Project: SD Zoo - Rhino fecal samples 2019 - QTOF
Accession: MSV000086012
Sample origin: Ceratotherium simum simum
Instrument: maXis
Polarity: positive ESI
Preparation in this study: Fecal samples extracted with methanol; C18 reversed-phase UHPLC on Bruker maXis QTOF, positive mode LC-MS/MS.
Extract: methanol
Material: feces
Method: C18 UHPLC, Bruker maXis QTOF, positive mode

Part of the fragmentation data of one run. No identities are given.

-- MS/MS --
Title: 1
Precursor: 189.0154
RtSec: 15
m/z  rel_int
128.0695  1.000
84.0805  0.492
142.0860  0.394
116.0688  0.275
82.0640  0.261
112.0735  0.253
70.0644  0.220
170.1172  0.206
170.0792  0.195
100.0756  0.186
124.0758  0.165
128.1071  0.161
101.0595  0.156
95.0610  0.154

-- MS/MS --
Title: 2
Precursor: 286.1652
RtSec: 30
m/z  rel_int
226.1432  1.000
126.0900  0.398
142.0850  0.298
101.0590  0.241
227.1449  0.220
124.0745  0.182
153.0400  0.140
143.1181  0.119
110.0636  0.106
83.0486  0.104
239.1414  0.098
112.0734  0.097
227.1035  0.093
82.0636  0.092

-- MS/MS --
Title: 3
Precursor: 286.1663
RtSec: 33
m/z  rel_int
226.1443  1.000
126.0899  0.445
143.1170  0.390
124.0751  0.230
152.0683  0.136
227.1446  0.135
128.0700  0.132
100.0762  0.131
286.1657  0.120
142.0867  0.098
122.0623  0.094
170.0819  0.094
228.1235  0.089
101.0591  0.088

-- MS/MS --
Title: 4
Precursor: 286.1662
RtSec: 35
m/z  rel_int
226.1427  1.000
126.0907  0.332
286.1625  0.132
100.0730  0.102
143.1179  0.098
142.0843  0.083
101.0592  0.073
226.1099  0.066
124.0744  0.064
136.0741  0.064
150.0915  0.064
227.1483  0.056
123.0778  0.055
108.0859  0.054

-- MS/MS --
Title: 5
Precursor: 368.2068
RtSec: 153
m/z  rel_int
368.2067  1.000
268.1544  0.184
223.1200  0.124
110.0696  0.098
250.1416  0.070
324.1925  0.065
232.1343  0.060
164.0692  0.060
269.1577  0.057
136.0754  0.055
237.1343  0.053
306.1728  0.038
307.1783  0.037
236.1293  0.034

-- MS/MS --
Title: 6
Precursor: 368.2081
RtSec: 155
m/z  rel_int
368.2066  1.000
268.1543  0.181
223.1206  0.165
250.1441  0.119
232.1333  0.117
101.0594  0.072
306.1664  0.064
324.1925  0.056
156.0768  0.051
337.1840  0.047
164.0671  0.043
194.0795  0.042
322.2178  0.038
84.0809  0.037

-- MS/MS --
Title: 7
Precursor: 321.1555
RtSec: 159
m/z  rel_int
203.0930  1.000
321.1549  0.500
319.1644  0.365
219.1127  0.326
259.1781  0.157
161.0939  0.156
303.1460  0.136
221.1025  0.130
135.0622  0.126
278.1751  0.099
260.1471  0.092
204.0977  0.082
136.0717  0.078
185.0816  0.078

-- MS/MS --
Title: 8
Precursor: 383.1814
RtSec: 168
m/z  rel_int
194.0811  1.000
152.0709  0.484
166.0852  0.326
212.0923  0.207
336.1947  0.170
273.1240  0.132
110.0698  0.112
337.1989  0.101
184.0975  0.098
381.2048  0.090
156.0791  0.071
283.1113  0.066
195.0853  0.058
243.1144  0.050

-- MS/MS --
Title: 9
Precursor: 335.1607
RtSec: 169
m/z  rel_int
335.1596  1.000
235.1078  0.979
317.1133  0.316
135.0540  0.223
299.1033  0.139
257.0880  0.119
110.0723  0.118
236.1133  0.108
123.0413  0.103
318.1152  0.096
101.0577  0.089
243.1128  0.087
245.0947  0.087
289.1208  0.084

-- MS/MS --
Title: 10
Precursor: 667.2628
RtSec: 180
m/z  rel_int
319.1288  1.000
301.1194  0.553
320.1328  0.251
337.1385  0.211
273.1247  0.173
331.1315  0.172
287.1367  0.158
321.1443  0.154
302.1222  0.146
259.1089  0.139
208.0954  0.104
305.1537  0.098
140.0705  0.085
182.0779  0.077

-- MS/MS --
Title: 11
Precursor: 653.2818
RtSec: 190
m/z  rel_int
321.1444  1.000
303.1329  0.563
322.1476  0.223
287.1382  0.172
140.0706  0.140
182.0796  0.136
304.1367  0.134
142.0872  0.123
261.1251  0.109
148.0753  0.093
319.1265  0.083
164.0695  0.066
190.0506  0.055
449.1921  0.048

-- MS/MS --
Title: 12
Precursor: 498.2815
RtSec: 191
m/z  rel_int
498.2803  1.000
452.2769  0.222
156.0761  0.190
110.0700  0.168
453.2787  0.091
496.2682  0.089
480.2671  0.058
454.2874  0.052
434.2668  0.039
495.2301  0.037
455.2882  0.031
168.0634  0.029
450.2651  0.029
272.1218  0.026
